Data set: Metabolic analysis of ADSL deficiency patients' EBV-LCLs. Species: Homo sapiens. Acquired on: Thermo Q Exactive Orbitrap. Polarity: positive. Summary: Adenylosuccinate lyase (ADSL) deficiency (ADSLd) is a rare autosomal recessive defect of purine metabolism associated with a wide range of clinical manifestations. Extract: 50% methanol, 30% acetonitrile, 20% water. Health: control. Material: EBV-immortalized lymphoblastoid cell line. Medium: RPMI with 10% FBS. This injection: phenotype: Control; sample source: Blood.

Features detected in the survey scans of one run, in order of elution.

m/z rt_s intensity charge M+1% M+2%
378.212 88 4.3e5 - - -
219.174 88 3.7e5 - - -
239.164 88 3.3e5 - - -
198.185 88 3.1e5 - - -
225.149 88 3.0e5 - - -
672.910 88 2.6e5 - - -
197.153 88 2.1e5 - - -
387.180 89 7.5e5 - - -
357.088 89 7.5e5 - - -
608.385 89 6.0e5 - - -
540.331 89 5.0e5 2 97 -
274.165 89 4.7e5 - - -
476.323 89 4.5e5 - - -
267.159 89 4.0e5 - - -
332.207 89 3.7e5 - - -
181.122 89 3.7e5 - - -
392.228 89 3.3e5 - - -
316.176 89 3.3e5 - - -
151.112 89 2.5e5 - - -
785.649 89 2.3e5 - - -
323.185 89 2.1e5 - - -
213.149 89 2.1e5 - - -
251.185 90 8.4e5 - - -
434.339 90 8.2e5 - - -
316.212 90 7.5e5 - - -
606.371 90 7.0e5 - - -
564.359 90 6.9e5 - - -
334.186 90 6.9e5 - - -
466.329 90 6.4e5 - - -
224.186 90 6.3e5 - - -
339.264 90 5.8e5 - - -
366.148 90 5.1e5 - - -
209.154 90 4.9e5 - - -
496.304 90 4.6e5 - - -
285.133 90 4.5e5 - - -
518.318 90 4.3e5 2 69 -
320.207 90 4.0e5 - - -
214.180 90 3.8e5 - - -
192.138 90 3.3e5 - - -
111.080 90 3.3e5 - - -
195.138 90 3.3e5 - - -
239.128 90 3.1e5 - - -
101.060 90 3.1e5 - - -
288.181 90 3.0e5 - - -
380.228 90 2.8e5 - - -
302.160 90 2.7e5 - - -
242.175 90 2.7e5 - - -
211.169 90 2.7e5 - - -
139.112 90 2.6e5 - - -
99.044 90 2.5e5 - - -
271.154 90 2.5e5 - - -
118.065 90 2.4e5 - - -
113.060 90 2.3e5 - - -
253.144 90 2.2e5 - - -
456.343 90 2.1e5 - - -
520.332 91 1.0e6 - - -
211.133 91 6.1e5 - - -
442.327 91 5.0e5 - - -
309.127 91 4.8e5 - - -
169.086 91 4.3e5 - - -
436.355 91 3.7e5 - - -
438.298 91 3.6e5 - - -
272.150 91 3.5e5 - - -
399.358 91 3.3e5 - - -
584.858 91 2.8e5 - - -
560.328 91 2.7e5 - - -
354.285 91 2.4e5 - - -
193.122 91 2.3e5 - - -
183.138 91 2.1e5 - - -
330.191 91 2.0e5 - - -
788.541 91 1.6e5 - - -
371.327 93 9.4e5 - - -
336.201 93 7.9e5 - - -
428.312 93 7.3e5 - - -
262.165 93 5.7e5 - - -
480.345 93 4.8e5 - - -
200.165 93 4.2e5 - - -
115.075 93 3.8e5 - - -
227.164 93 3.7e5 - - -
227.128 93 3.7e5 - - -
192.102 93 3.7e5 - - -
97.065 93 3.6e5 - - -
216.123 93 3.6e5 - - -
348.202 93 3.5e5 - - -
229.143 93 3.2e5 - - -
237.148 93 3.0e5 - - -
241.144 93 2.8e5 - - -
209.117 93 2.4e5 - - -
123.117 93 2.4e5 - - -
290.160 94 9.7e5 - - -
297.217 94 8.0e5 - - -
123.081 94 7.5e5 - - -
186.149 94 6.7e5 - - -
278.160 94 6.2e5 - - -
414.297 94 5.2e5 - - -
304.175 94 4.4e5 - - -
260.149 94 4.1e5 - - -
276.144 94 4.1e5 - - -
494.324 94 3.9e5 - - -
324.202 94 3.8e5 - - -
292.175 94 3.6e5 - - -
169.122 94 3.6e5 - - -
516.302 94 3.2e5 - - -
207.138 94 2.7e5 - - -
472.275 94 2.6e5 - - -
95.086 94 2.4e5 - - -
223.133 94 2.2e5 - - -
179.128 95 9.9e5 - - -
193.144 95 8.8e5 - - -
155.107 95 5.7e5 - - -
197.117 95 4.5e5 - - -
272.258 95 3.4e5 - - -
165.091 95 2.8e5 - - -
276.181 95 2.5e5 - - -
210.170 95 2.5e5 - - -
468.309 95 2.4e5 - - -
251.164 95 2.3e5 - - -
840.572 95 1.8e5 - - -
283.175 96 1.1e6 - - -
183.102 96 9.1e5 - - -
109.101 96 6.7e5 - - -
230.175 96 4.9e5 - - -
212.165 96 4.5e5 - - -
179.107 96 2.9e5 - - -
185.117 96 2.9e5 - - -
173.117 96 2.6e5 - - -
139.075 96 2.4e5 - - -
288.290 96 1.6e5 - - -
231.124 98 1.0e6 - - -
217.107 98 1.0e6 - - -
230.140 98 7.6e5 - - -
228.123 98 7.6e5 - - -
198.149 98 7.0e5 - - -
158.118 98 7.0e5 - - -
184.133 98 7.0e5 - - -
122.096 98 6.5e5 - - -
180.102 98 6.3e5 - - -
216.159 98 6.1e5 - - -
261.121 98 5.6e5 - - -
167.107 98 5.5e5 - - -
218.139 98 5.0e5 - - -
313.176 98 4.9e5 - - -
234.134 98 4.7e5 - - -
153.091 98 4.6e5 - - -
133.086 98 4.1e5 - - -
141.091 98 4.0e5 - - -
137.096 98 3.7e5 - - -
242.139 98 3.7e5 - - -
202.086 98 3.6e5 - - -
199.097 98 3.1e5 - - -
199.133 98 3.0e5 - - -
156.138 98 2.8e5 - - -
246.134 98 2.8e5 - - -
125.096 98 2.8e5 - - -
342.200 98 2.7e5 - - -
258.170 98 2.7e5 - - -
201.112 98 2.7e5 - - -
225.112 98 2.6e5 - - -
164.074 98 2.1e5 - - -
280.164 98 1.9e5 - - -
372.186 99 1.1e6 - - -
155.082 99 1.1e6 - - -
188.128 99 9.6e5 - - -
213.113 99 7.2e5 - - -
219.113 99 7.2e5 - - -
225.135 99 5.7e5 - - -
158.081 99 4.2e5 - - -
204.123 99 3.5e5 - - -
198.113 99 3.4e5 - - -
156.102 99 3.4e5 - - -
200.128 99 3.4e5 - - -
116.071 99 2.7e5 - - -
155.070 99 2.7e5 - - -
226.107 99 2.0e5 - - -
206.140 99 1.9e5 - - -
215.139 99 1.7e5 - - -
139.018 100 1.0e6 - - -
194.118 100 7.1e5 - - -
328.160 100 5.9e5 - - -
174.112 100 4.8e5 - - -
128.071 100 3.4e5 - - -
160.097 100 3.0e5 - - -
127.087 100 2.8e5 - - -
164.067 100 2.4e5 - - -
229.118 100 2.1e5 - - -
204.087 100 2.1e5 - - -
97.991 102 2.3e5 - - -
123.040 102 2.0e5 - - -
187.108 102 1.8e5 - - -
245.150 102 1.4e5 - - -
246.170 103 1.1e6 - - -
189.123 103 9.1e5 - - -
193.095 103 2.6e5 - - -
186.076 103 2.3e5 - - -
791.565 103 2.2e5 - - -
86.060 104 7.0e5 - - -
146.081 104 2.5e5 - - -
494.348 104 2.0e5 - - -
127.050 104 1.9e5 - - -
788.540 104 1.1e5 - - -
176.092 105 1.7e5 - - -
146.165 105 1.5e5 - - -
371.359 105 1.3e5 - - -
235.080 107 4.7e5 - - -
315.158 107 4.2e5 - - -
233.915 107 2.6e5 - - -
476.323 107 1.4e5 - - -
721.591 107 1.2e5 - - -
738.543 107 1.1e5 - - -
84.285 107 9.7e4 - - -
139.018 108 9.4e5 - - -
202.107 108 4.7e5 - - -
212.106 108 2.9e5 - - -
856.582 108 1.1e5 - - -
141.114 109 1.1e6 - - -
198.088 109 2.3e5 - - -
344.035 109 2.2e5 - - -
212.128 109 2.0e5 - - -
392.265 109 1.7e5 - - -
778.536 109 1.3e5 - - -
216.066 110 7.2e5 - - -
212.087 110 4.6e5 - - -
316.212 110 2.0e5 - - -
121.040 110 1.5e5 - - -
610.184 110 1.4e5 - - -
798.635 110 1.3e5 - - -
748.614 110 1.1e5 - - -
157.170 112 5.2e5 - - -
213.094 112 2.9e5 - - -
235.913 112 2.3e5 - - -
152.047 112 2.1e5 - - -
250.051 113 5.8e5 - - -
275.104 113 2.9e5 - - -
180.045 113 2.8e5 - - -
445.165 113 2.7e5 - - -
725.558 113 2.5e5 - - -
422.327 113 1.1e5 - - -
236.073 114 3.3e5 - - -
98.984 114 3.2e5 - - -
346.032 114 2.3e5 - - -
336.109 114 2.1e5 - - -
227.164 114 1.4e5 - - -
297.217 115 1.1e5 - - -
169.086 117 2.4e5 - - -
371.327 117 1.6e5 - - -
334.186 117 1.6e5 - - -
225.148 117 1.5e5 - - -
121.101 117 1.3e5 - - -
520.333 117 1.2e5 - - -
180.159 117 1.2e5 - - -
258.134 117 1.1e5 - - -
139.112 117 1.1e5 - - -
280.163 117 1.1e5 - - -
482.324 117 1.0e5 - - -
223.133 117 9.6e4 - - -
328.011 118 4.7e5 - - -
171.102 118 1.7e5 - - -
260.149 118 1.6e5 - - -
497.343 118 1.5e5 - - -
239.128 118 1.3e5 - - -
254.158 118 1.3e5 - - -
276.181 118 1.1e5 - - -
339.264 118 9.4e4 - - -
262.165 119 1.7e5 - - -
274.165 119 1.4e5 - - -
428.312 119 1.4e5 - - -
267.159 119 1.4e5 - - -
282.279 120 1.9e5 - - -
328.321 120 1.3e5 - - -
137.096 120 1.3e5 - - -
143.118 120 1.1e5 - - -
244.154 120 1.1e5 - - -
125.096 120 1.0e5 - - -
357.088 120 1.0e5 - - -
212.165 120 9.8e4 - - -
304.176 122 1.5e5 - - -
195.138 122 1.3e5 - - -
251.164 122 1.2e5 - - -
107.070 122 1.2e5 - - -
209.117 122 1.1e5 - - -
123.117 122 9.3e4 - - -
315.174 123 3.4e5 - - -
227.147 123 1.4e5 - - -
320.243 123 1.0e5 - - -
148.112 124 2.0e5 - - -
196.112 124 1.6e5 - - -
199.133 124 1.3e5 - - -
224.186 124 1.2e5 - - -
227.128 124 1.2e5 - - -
199.097 124 1.1e5 - - -
230.248 124 1.0e5 - - -
115.123 124 8.1e4 - - -
253.155 125 7.5e5 - - -
283.175 125 1.5e5 - - -
250.988 125 1.3e5 - - -
164.074 125 1.1e5 - - -
332.999 127 1.6e5 - - -
332.006 127 1.5e5 - - -
198.149 127 1.1e5 - - -
256.154 127 8.5e4 - - -
185.117 128 1.5e5 - - -
158.097 128 1.1e5 - - -
182.139 128 9.9e4 - - -
127.075 128 9.4e4 - - -
129.139 128 9.1e4 - - -
117.091 128 8.9e4 - - -
74.060 129 1.3e5 - - -
298.274 130 1.2e5 - - -
222.170 130 9.9e4 - - -
216.159 130 9.8e4 - - -
268.154 130 9.2e4 - - -
300.290 132 4.5e5 1 30 -
192.160 132 1.5e5 - - -
520.509 132 1.4e5 - - -
115.075 132 1.3e5 - - -
275.137 132 1.3e5 - - -
172.170 132 1.0e5 - - -
174.992 132 9.7e4 - - -
147.121 132 9.5e4 - - -
202.123 132 8.6e4 - - -
155.082 133 1.1e6 - - -
212.149 133 3.2e5 - - -
136.112 133 3.0e5 - - -
150.091 133 1.0e5 - - -
174.149 133 9.1e4 - - -
269.159 133 8.3e4 - - -
152.107 134 3.6e5 - - -
139.018 134 3.5e5 - - -
177.063 134 2.6e5 - - -
133.076 134 2.4e5 - - -
72.044 134 2.2e5 - - -
184.133 134 2.0e5 - - -
221.170 134 1.7e5 - - -
155.070 134 1.6e5 - - -
139.095 134 1.0e5 - - -
271.115 134 1.0e5 - - -
137.060 134 9.8e4 - - -
187.097 134 9.3e4 - - -
272.259 134 8.8e4 - - -
163.123 135 2.3e5 - - -
196.133 135 8.5e4 - - -
208.154 137 1.1e5 - - -
105.954 137 9.8e4 - - -
130.086 138 1.0e6 - - -
138.091 138 9.7e5 - - -
246.170 138 5.0e5 1 16 -
110.060 138 3.8e5 - - -
208.133 138 3.1e5 - - -
225.135 138 2.9e5 - - -
247.167 138 2.6e5 - - -
192.069 138 2.5e5 - - -
133.086 138 2.3e5 - - -
162.128 138 2.1e5 - - -
206.139 138 2.0e5 - - -
183.113 138 1.7e5 - - -
194.081 138 1.6e5 - - -
219.098 138 1.4e5 - - -
90.055 138 1.0e5 - - -
215.139 138 9.8e4 - - -
219.142 138 9.6e4 - - -
177.112 138 9.6e4 - - -
214.107 138 9.4e4 - - -
132.066 138 9.3e4 - - -
232.154 139 1.1e6 1 12 -
168.123 139 1.1e6 - - -
271.075 139 7.6e5 1 11 -
242.100 139 6.7e5 - - -
202.107 139 6.2e5 - - -
170.118 139 5.3e5 - - -
152.071 139 4.9e5 - - -
131.118 139 4.4e5 - - -
173.078 139 4.2e5 - - -
139.018 139 4.0e5 - - -
124.076 139 2.5e5 - - -
103.955 139 2.4e5 - - -
89.060 139 2.0e5 - - -
174.055 139 1.7e5 - - -
162.112 139 1.5e5 - - -
180.066 139 1.2e5 - - -
430.389 139 1.1e5 - - -
296.918 139 1.1e5 - - -
210.111 139 1.1e5 - - -
296.052 139 9.6e4 - - -
198.088 139 9.4e4 - - -
170.092 139 8.5e4 - - -
218.102 139 8.3e4 - - -
234.918 140 4.0e5 - - -
144.928 140 1.7e5 - - -
537.166 140 8.4e4 - - -
168.946 142 3.0e5 - - -
274.910 142 1.9e5 - - -
256.059 142 9.4e4 - - -
318.900 142 8.9e4 - - -
261.088 142 8.3e4 - - -
332.185 145 3.3e5 - - -
526.431 145 2.1e5 - - -
276.196 145 2.1e5 - - -
405.199 148 5.1e5 1 27 -
120.102 148 2.8e5 - - -
434.313 148 1.1e5 - - -
